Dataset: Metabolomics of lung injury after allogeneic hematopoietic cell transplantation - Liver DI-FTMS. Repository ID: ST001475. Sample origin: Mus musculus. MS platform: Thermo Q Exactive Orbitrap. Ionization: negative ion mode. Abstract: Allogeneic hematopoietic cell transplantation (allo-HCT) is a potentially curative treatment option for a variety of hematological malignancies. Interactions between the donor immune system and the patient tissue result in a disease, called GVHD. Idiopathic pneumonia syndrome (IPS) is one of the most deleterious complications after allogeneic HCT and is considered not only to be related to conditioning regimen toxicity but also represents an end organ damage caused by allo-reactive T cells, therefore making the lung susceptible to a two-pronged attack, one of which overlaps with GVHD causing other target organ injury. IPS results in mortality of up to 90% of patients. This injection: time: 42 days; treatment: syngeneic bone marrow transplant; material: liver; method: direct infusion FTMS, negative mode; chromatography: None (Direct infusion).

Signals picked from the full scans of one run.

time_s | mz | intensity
58 | 872.578 | 4.6e4
63 | 1354.709 | 5.1e4
69 | 773.546 | 5.0e4
69 | 394.273 | 4.7e4
69 | 796.524 | 4.4e4
85 | 868.564 | 1.0e5
85 | 826.571 | 7.0e4
90 | 1338.810 | 6.5e5
112 | 826.584 | 5.7e4
117 | 847.566 | 1.5e5
117 | 321.238 | 4.5e4
128 | 852.591 | 5.4e4
133 | 350.970 | 4.7e4
144 | 473.283 | 8.0e6
144 | 1439.806 | 1.3e5
144 | 823.533 | 6.0e4
144 | 793.514 | 5.9e4
144 | 821.522 | 5.9e4
144 | 900.602 | 5.1e4
150 | 202.080 | 7.3e4
150 | 748.523 | 6.5e4
150 | 1463.811 | 5.5e4
150 | 662.444 | 5.4e4
150 | 839.548 | 5.1e4
150 | 394.273 | 5.0e4
150 | 772.561 | 4.3e4
166 | 700.622 | 4.4e4
171 | 1439.807 | 1.4e5
171 | 799.557 | 1.2e5
171 | 868.564 | 1.1e5
171 | 803.570 | 5.4e4
171 | 1460.340 | 4.8e4
171 | 578.303 | 4.7e4
171 | 454.981 | 4.5e4
171 | 1165.841 | 4.5e4
171 | 676.481 | 4.0e4
177 | 847.570 | 1.8e5
177 | 823.574 | 1.6e5
177 | 850.583 | 8.1e4
177 | 826.578 | 7.7e4
